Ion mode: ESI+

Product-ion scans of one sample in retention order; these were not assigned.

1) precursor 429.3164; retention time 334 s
#1 429.3173 [100.00%]
#2 427.3598 [14.97%]
#3 409.3509 [8.39%]
#4 381.7259 [7.26%]
#5 281.2101 [7.26%]
#6 269.1949 [7.71%]
#7 239.1507 [7.71%]
#8 203.1177 [9.52%]
#9 155.0092 [8.39%]
#10 147.1038 [9.75%]
#11 117.0923 [16.10%]
#12 108.0842 [9.07%]
#13 107.0875 [9.30%]
#14 81.0704 [7.03%]

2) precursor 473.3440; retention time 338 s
#1 473.3464 [100.00%]
#2 471.3528 [17.42%]
#3 454.3605 [12.01%]
#4 453.3335 [13.21%]
#5 453.2821 [15.92%]
#6 416.5074 [12.01%]
#7 395.2601 [14.42%]
#8 243.1687 [11.71%]
#9 213.1290 [13.51%]
#10 154.9314 [11.71%]
#11 151.1126 [12.31%]
#12 121.1006 [12.61%]
#13 121.0644 [11.71%]
#14 108.0864 [11.41%]

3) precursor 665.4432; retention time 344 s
#1 665.4435 [100.00%]
#2 663.4376 [3.65%]
#3 663.3375 [47.14%]
#4 662.4922 [2.19%]
#5 583.4445 [4.28%]
#6 544.3850 [3.31%]
#7 543.3888 [4.43%]
#8 439.2694 [2.04%]
#9 359.2332 [2.43%]
#10 345.2109 [2.34%]
#11 342.2494 [1.95%]
#12 149.0939 [2.24%]
#13 127.0752 [2.19%]
#14 91.0591 [1.85%]

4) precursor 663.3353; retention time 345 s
#1 663.3376 [100.00%]
#2 661.4056 [14.79%]
#3 661.3638 [7.09%]
#4 661.3215 [7.09%]
#5 660.4924 [35.28%]
#6 544.3906 [8.01%]
#7 543.3836 [9.86%]
#8 395.3089 [7.70%]
#9 351.1843 [8.01%]
#10 327.1996 [9.40%]
#11 267.1750 [7.09%]
#12 265.1517 [8.78%]
#13 133.0837 [9.25%]
#14 131.0713 [6.63%]

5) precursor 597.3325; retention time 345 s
#1 595.3796 [4.20%]
#2 595.3149 [4.95%]
#3 594.3308 [7.72%]
#4 518.3755 [34.86%]
#5 517.3719 [100.00%]
#6 517.3118 [4.57%]
#7 432.3340 [8.02%]
#8 414.3153 [5.47%]
#9 309.1870 [3.82%]
#10 175.1113 [3.90%]
#11 149.1301 [4.72%]
#12 141.1689 [5.32%]
#13 95.0861 [4.87%]
#14 89.0605 [10.12%]

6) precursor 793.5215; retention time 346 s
#1 793.5311 [100.00%]
#2 791.5070 [10.50%]
#3 791.4405 [12.60%]
#4 790.5786 [9.69%]
#5 790.5216 [10.50%]
#6 790.4203 [9.69%]
#7 695.4874 [9.86%]
#8 694.4742 [10.02%]
#9 693.4758 [40.38%]
#10 464.2785 [6.30%]
#11 349.1558 [6.30%]
#12 227.1304 [7.43%]
#13 183.0800 [6.46%]
#14 125.1035 [7.59%]

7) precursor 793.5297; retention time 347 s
#1 793.5311 [100.00%]
#2 791.4726 [6.62%]
#3 791.4161 [5.85%]
#4 791.3785 [5.63%]
#5 789.5736 [8.61%]
#6 789.5114 [7.40%]
#7 743.3400 [5.30%]
#8 694.5040 [9.60%]
#9 693.4750 [16.77%]
#10 415.3131 [4.53%]
#11 301.1652 [5.41%]
#12 227.1449 [4.53%]
#13 143.0895 [7.84%]
#14 99.0794 [5.63%]

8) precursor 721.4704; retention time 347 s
#1 721.4720 [100.00%]
#2 719.5047 [5.73%]
#3 719.3947 [13.10%]
#4 645.4999 [4.44%]
#5 644.4886 [17.19%]
#6 419.2539 [5.38%]
#7 415.2393 [4.79%]
#8 415.1773 [7.95%]
#9 385.1751 [10.99%]
#10 319.1949 [5.26%]
#11 184.0723 [4.79%]
#12 145.0975 [4.56%]
#13 123.0826 [7.25%]
#14 107.0991 [4.09%]

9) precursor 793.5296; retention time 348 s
#1 793.5270 [100.00%]
#2 791.4575 [6.68%]
#3 791.3943 [4.85%]
#4 791.3444 [3.81%]
#5 790.5137 [3.58%]
#6 790.4380 [4.29%]
#7 789.4215 [3.42%]
#8 694.4763 [7.31%]
#9 693.4787 [13.51%]
#10 675.4793 [4.05%]
#11 629.3508 [3.81%]
#12 368.2317 [2.94%]
#13 249.1077 [3.18%]
#14 189.1124 [3.10%]

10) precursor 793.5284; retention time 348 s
#1 793.5269 [100.00%]
#2 791.4618 [4.28%]
#3 790.5674 [3.70%]
#4 790.4513 [3.95%]
#5 789.4903 [5.60%]
#6 789.4415 [3.95%]
#7 713.4562 [3.21%]
#8 695.4704 [3.70%]
#9 694.4762 [12.84%]
#10 693.4748 [11.11%]
#11 397.1708 [3.38%]
#12 337.2857 [3.21%]
#13 311.2332 [2.96%]
#14 125.0965 [3.54%]

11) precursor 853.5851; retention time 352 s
#1 853.5859 [100.00%]
#2 851.5840 [1.82%]
#3 851.4690 [2.89%]
#4 836.4418 [1.68%]
#5 495.3002 [1.68%]
#6 333.1964 [1.77%]
#7 279.2336 [1.58%]
#8 275.1641 [1.72%]
#9 264.1833 [1.68%]
#10 251.1789 [1.96%]
#11 223.1328 [2.38%]
#12 184.0702 [1.63%]
#13 119.0876 [1.58%]
#14 118.0949 [1.54%]

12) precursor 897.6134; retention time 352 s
#1 897.6083 [100.00%]
#2 895.5644 [2.44%]
#3 895.4811 [3.27%]
#4 894.4726 [2.37%]
#5 893.6558 [3.06%]
#6 873.5893 [2.78%]
#7 859.5267 [2.71%]
#8 820.6112 [2.92%]
#9 639.3047 [3.76%]
#10 589.4136 [2.57%]
#11 561.3693 [2.71%]
#12 417.2271 [2.85%]
#13 184.0725 [3.76%]
#14 135.0766 [2.37%]
